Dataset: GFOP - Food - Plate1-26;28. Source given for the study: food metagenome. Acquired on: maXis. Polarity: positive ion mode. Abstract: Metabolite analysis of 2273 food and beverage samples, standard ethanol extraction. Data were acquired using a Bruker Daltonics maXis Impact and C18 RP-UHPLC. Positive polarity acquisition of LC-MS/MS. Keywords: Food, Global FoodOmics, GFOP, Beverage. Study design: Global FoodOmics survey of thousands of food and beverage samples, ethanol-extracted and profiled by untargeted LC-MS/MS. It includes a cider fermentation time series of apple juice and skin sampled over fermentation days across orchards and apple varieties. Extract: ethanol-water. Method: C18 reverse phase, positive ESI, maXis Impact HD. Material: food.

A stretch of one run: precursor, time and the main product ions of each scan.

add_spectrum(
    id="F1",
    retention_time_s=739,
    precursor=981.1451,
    mz=np.array([981.1463,311.2951,297.2773,914.6085,952.1213,298.2804,312.2960,916.1103]),
    RelativeIntensity=np.array([100.0,4.1,3.2,2.8,1.8,1.5,1.3,1.1])
)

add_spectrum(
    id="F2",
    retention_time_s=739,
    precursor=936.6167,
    mz=np.array([936.6180,311.2973,297.2832,934.6066,298.2853,934.1368,864.0654,283.2638,797.5320,907.5967,863.5685,908.0820]),
    RelativeIntensity=np.array([100.0,5.2,3.7,1.4,1.4,1.3,1.3,1.1,1.1,1.1,1.0,1.0])
)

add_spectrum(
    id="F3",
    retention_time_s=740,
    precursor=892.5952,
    mz=np.array([892.5929,311.2962,297.2772,863.5656,864.0815,819.5452]),
    RelativeIntensity=np.array([100.0,6.1,3.7,2.5,2.1,1.6])
)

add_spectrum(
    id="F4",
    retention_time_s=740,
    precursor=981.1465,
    mz=np.array([981.1442,311.2904,297.2758,979.6450,915.6111,893.6002,978.6678,914.6085,915.0980,283.2668,312.3011,908.1040]),
    RelativeIntensity=np.array([100.0,4.7,4.1,3.0,2.9,2.8,2.3,2.2,1.9,1.7,1.6,1.2])
)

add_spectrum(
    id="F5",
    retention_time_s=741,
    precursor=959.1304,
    mz=np.array([959.1329,955.6949,956.7019,311.2911,893.0925,297.2807,957.6208,956.6099,892.5953,914.6052,863.5718,955.6121]),
    RelativeIntensity=np.array([100.0,3.7,3.5,3.3,1.7,1.7,1.6,1.6,1.3,1.2,1.0,1.0])
)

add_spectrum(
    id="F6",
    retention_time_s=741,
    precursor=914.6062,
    mz=np.array([914.6052,910.6715,311.2958,297.2806,911.6816,911.2828,912.6879,911.6124,848.5594,833.0587,842.0712,912.6149,214.1042,828.0317,871.0875,885.5790,841.5585]),
    RelativeIntensity=np.array([100.0,6.9,4.7,4.3,3.4,1.3,1.3,1.1,1.0,0.9,0.9,0.9,0.8,0.8,0.8,0.8,0.8])
)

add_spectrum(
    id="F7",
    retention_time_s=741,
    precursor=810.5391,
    mz=np.array([810.5403,283.2639,311.2953,776.0157,775.5203,807.0500,807.5465,312.3007,284.2660,808.5477,806.5787,808.0551,776.5202]),
    RelativeIntensity=np.array([100.0,6.8,5.9,4.0,3.9,2.8,2.5,1.8,1.5,1.5,1.2,1.1,0.9])
)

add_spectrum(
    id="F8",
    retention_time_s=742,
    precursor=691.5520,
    mz=np.array([691.5477,409.2919,688.4664,435.3138,687.9720,689.4679,410.2986,689.5646,436.2983]),
    RelativeIntensity=np.array([100.0,6.4,6.1,5.3,4.8,3.7,3.2,3.0,2.5])
)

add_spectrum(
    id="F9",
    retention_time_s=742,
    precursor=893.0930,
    mz=np.array([893.0931,891.5856,311.2944,297.2777,863.5681,890.6085,819.5414,312.2979,889.5854,891.0985,848.5740,798.0336,820.0433,857.5954]),
    RelativeIntensity=np.array([100.0,3.7,3.6,2.3,1.9,1.3,1.1,1.1,1.0,0.9,0.9,0.8,0.7,0.7])
)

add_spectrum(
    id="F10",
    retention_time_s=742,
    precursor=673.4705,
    mz=np.array([673.4687,671.4511,603.4962,297.2786,671.9415,604.5010,311.2957]),
    RelativeIntensity=np.array([100.0,4.3,4.0,3.6,3.2,2.4,1.9])
)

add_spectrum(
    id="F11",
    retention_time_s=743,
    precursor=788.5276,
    mz=np.array([788.5275,311.2955,283.2632,785.0330,753.5068,284.2682,312.2944,754.0075,786.5463,784.5483,786.0447,785.5295]),
    RelativeIntensity=np.array([100.0,4.8,4.1,2.5,1.7,1.5,1.3,1.2,0.8,0.8,0.8,0.7])
)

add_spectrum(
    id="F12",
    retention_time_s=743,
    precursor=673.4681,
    mz=np.array([673.4701,671.4532,671.9440,283.2631]),
    RelativeIntensity=np.array([100.0,6.3,4.7,3.1])
)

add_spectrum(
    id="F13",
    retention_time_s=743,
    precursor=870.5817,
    mz=np.array([870.5784,311.2926,297.2787,789.0349,868.5602,867.6508,868.0863,867.5686,788.6884,866.6361]),
    RelativeIntensity=np.array([100.0,3.1,2.0,1.5,1.3,1.1,1.1,1.0,0.8,0.8])
)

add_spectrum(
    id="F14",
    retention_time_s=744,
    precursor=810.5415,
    mz=np.array([810.5392,283.2621,806.5508,311.2983,807.5431,776.0126,807.0508,775.5092,808.5319,776.5337]),
    RelativeIntensity=np.array([100.0,8.8,8.7,8.4,8.3,8.1,7.4,6.3,5.1,5.1])
)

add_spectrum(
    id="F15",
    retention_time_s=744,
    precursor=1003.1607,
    mz=np.array([1003.1594,936.6227,311.2940,297.2777,937.6187,958.6209,937.1287,1001.5892,959.1188,915.5920,974.6452,893.0862,1000.6755,915.1160]),
    RelativeIntensity=np.array([100.0,4.7,4.3,3.9,3.3,2.9,2.1,2.0,1.9,1.9,1.8,1.7,1.4,1.4])
)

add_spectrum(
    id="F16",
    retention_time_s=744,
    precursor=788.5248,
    mz=np.array([788.5253,311.2957,283.2625,284.2662,785.0475,312.2985,786.0460,784.5432,753.5038,785.5385,786.5489,184.0685]),
    RelativeIntensity=np.array([100.0,5.6,5.6,2.0,2.0,1.9,1.3,1.0,1.0,0.7,0.7,0.6])
)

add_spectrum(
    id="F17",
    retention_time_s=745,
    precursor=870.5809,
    mz=np.array([870.5788,297.2783,311.2955,866.6465,867.6456,835.0728,868.0718,298.2805,868.5853]),
    RelativeIntensity=np.array([100.0,3.5,3.4,2.1,1.2,1.0,0.9,0.9,0.8])
)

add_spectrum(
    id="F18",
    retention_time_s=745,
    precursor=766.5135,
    mz=np.array([766.5142,311.2953,283.2633,763.0253,763.5150,764.5252,284.2653,312.2918,732.4956,764.0484]),
    RelativeIntensity=np.array([100.0,5.1,4.3,1.4,1.3,1.3,1.1,1.0,0.6,0.5])
)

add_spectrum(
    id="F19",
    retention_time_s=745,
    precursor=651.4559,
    mz=np.array([651.4557,283.2647,297.2804,649.4340]),
    RelativeIntensity=np.array([100.0,2.8,2.4,2.1])
)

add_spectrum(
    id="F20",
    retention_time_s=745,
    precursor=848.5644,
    mz=np.array([848.5656,311.2949,297.2794]),
    RelativeIntensity=np.array([100.0,4.4,3.2])
)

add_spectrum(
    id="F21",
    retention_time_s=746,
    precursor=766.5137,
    mz=np.array([766.5135,311.2949,283.2643,763.5240,312.2983,764.5360,763.0239,284.2684]),
    RelativeIntensity=np.array([100.0,4.2,4.0,1.1,0.8,0.8,0.8,0.7])
)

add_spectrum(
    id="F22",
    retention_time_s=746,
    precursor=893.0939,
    mz=np.array([893.0930,311.2954,297.2802,298.2793,826.5557,891.5686,283.2603,312.3009,891.1238]),
    RelativeIntensity=np.array([100.0,3.9,3.0,1.2,0.9,0.8,0.7,0.7,0.6])
)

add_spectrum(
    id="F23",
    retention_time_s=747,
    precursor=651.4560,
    mz=np.array([651.4557,649.4324,649.9424]),
    RelativeIntensity=np.array([100.0,7.9,5.2])
)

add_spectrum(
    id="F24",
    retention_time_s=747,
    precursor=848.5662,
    mz=np.array([848.5651,311.2967,297.2786,813.5643,846.5616,819.5411,845.5676]),
    RelativeIntensity=np.array([100.0,3.7,3.3,1.2,1.0,1.0,0.8])
)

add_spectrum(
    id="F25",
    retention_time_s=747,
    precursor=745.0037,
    mz=np.array([745.0007,283.2639,311.2914,742.5303,284.2680,742.0226,312.2968,741.5169]),
    RelativeIntensity=np.array([100.0,4.1,3.7,0.9,0.8,0.8,0.8,0.6])
)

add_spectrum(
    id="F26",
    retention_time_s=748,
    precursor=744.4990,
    mz=np.array([744.5004,311.2936,283.2627,741.0157,312.2986]),
    RelativeIntensity=np.array([100.0,3.5,2.7,0.9,0.6])
)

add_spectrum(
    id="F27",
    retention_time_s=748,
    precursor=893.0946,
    mz=np.array([893.0945,297.2780,311.2915,312.2994,890.5774,827.5582,298.2817,525.2889,547.4611,826.5621,891.1208]),
    RelativeIntensity=np.array([100.0,2.4,2.2,0.9,0.8,0.6,0.5,0.5,0.5,0.5,0.5])
)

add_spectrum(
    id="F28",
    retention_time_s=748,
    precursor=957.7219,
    mz=np.array([957.7234,283.2636,311.2945,955.7093,871.0793,297.2777,870.5735,892.5911,893.0923,284.2662,954.6942,953.7040,312.2904,955.6177,871.5986,954.6279]),
    RelativeIntensity=np.array([100.0,1.8,1.7,1.7,1.6,1.5,1.2,1.2,1.2,1.1,0.9,0.9,0.7,0.6,0.5,0.5])
)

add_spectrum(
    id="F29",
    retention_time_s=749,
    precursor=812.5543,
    mz=np.array([812.5558,811.0449,810.5461,283.2615,311.2946,745.0009,809.5344]),
    RelativeIntensity=np.array([100.0,18.9,17.6,8.9,3.8,3.5,2.3])
)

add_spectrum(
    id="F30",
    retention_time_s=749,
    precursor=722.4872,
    mz=np.array([722.4878,311.2928,283.2626,719.4964,685.4344,720.4960,719.0079,284.2705,438.7921,312.3015,686.4456]),
    RelativeIntensity=np.array([100.0,3.5,3.1,1.6,1.4,1.0,0.9,0.8,0.6,0.6,0.6])
)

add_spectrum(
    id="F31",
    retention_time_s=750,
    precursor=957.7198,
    mz=np.array([957.7239,311.2934,871.0828,871.5812,297.2768,892.5877,955.7046,893.0937,283.2651,870.5799,893.5962,953.6915,284.2684,915.1016,133.0848,915.5927,312.2993,298.2832,954.1317,872.0831,954.7136]),
    RelativeIntensity=np.array([100.0,3.5,2.2,2.0,1.9,1.6,1.6,1.4,1.3,1.2,1.0,0.9,0.8,0.7,0.7,0.6,0.6,0.6,0.6,0.6,0.6])
)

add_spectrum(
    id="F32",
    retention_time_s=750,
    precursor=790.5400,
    mz=np.array([790.5421,788.5283,311.2954,789.0317,283.2625,312.2986,788.8751,788.8313,787.5080,788.0614,95.0871]),
    RelativeIntensity=np.array([100.0,9.6,6.4,6.3,4.4,1.6,1.0,0.9,0.7,0.7,0.6])
)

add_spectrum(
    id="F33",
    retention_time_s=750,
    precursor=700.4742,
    mz=np.array([700.4745,311.2925,283.2623,284.2645]),
    RelativeIntensity=np.array([100.0,2.6,2.3,1.2])
)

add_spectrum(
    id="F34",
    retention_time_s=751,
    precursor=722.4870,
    mz=np.array([722.4879,311.2939,283.2638,312.2992]),
    RelativeIntensity=np.array([100.0,2.4,2.1,0.8])
)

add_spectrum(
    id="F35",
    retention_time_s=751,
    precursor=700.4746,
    mz=np.array([700.4753,311.2950,283.2633,312.2979]),
    RelativeIntensity=np.array([100.0,2.5,2.4,1.1])
)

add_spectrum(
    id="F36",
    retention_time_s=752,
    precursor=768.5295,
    mz=np.array([768.5284,766.5153,767.0137,311.2945,283.2621,312.3028]),
    RelativeIntensity=np.array([100.0,9.8,7.9,5.3,3.1,1.0])
)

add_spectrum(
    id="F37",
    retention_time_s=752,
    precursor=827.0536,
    mz=np.array([827.0563,297.2772,311.2946,824.5494]),
    RelativeIntensity=np.array([100.0,4.2,3.4,1.6])
)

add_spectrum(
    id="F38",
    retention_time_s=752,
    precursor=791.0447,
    mz=np.array([791.0420,789.5353,788.5264,789.0307,311.2954,789.1600,283.2540,553.1898]),
    RelativeIntensity=np.array([100.0,41.9,22.0,21.8,7.4,6.6,5.8,4.6])
)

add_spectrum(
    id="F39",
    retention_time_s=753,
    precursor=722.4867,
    mz=np.array([722.4871,311.2941,283.2628,284.2616]),
    RelativeIntensity=np.array([100.0,2.8,2.1,0.6])
)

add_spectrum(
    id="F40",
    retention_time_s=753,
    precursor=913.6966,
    mz=np.array([913.6964,283.2639,911.6821,284.2656,297.2784]),
    RelativeIntensity=np.array([100.0,1.4,1.4,1.1,0.8])
)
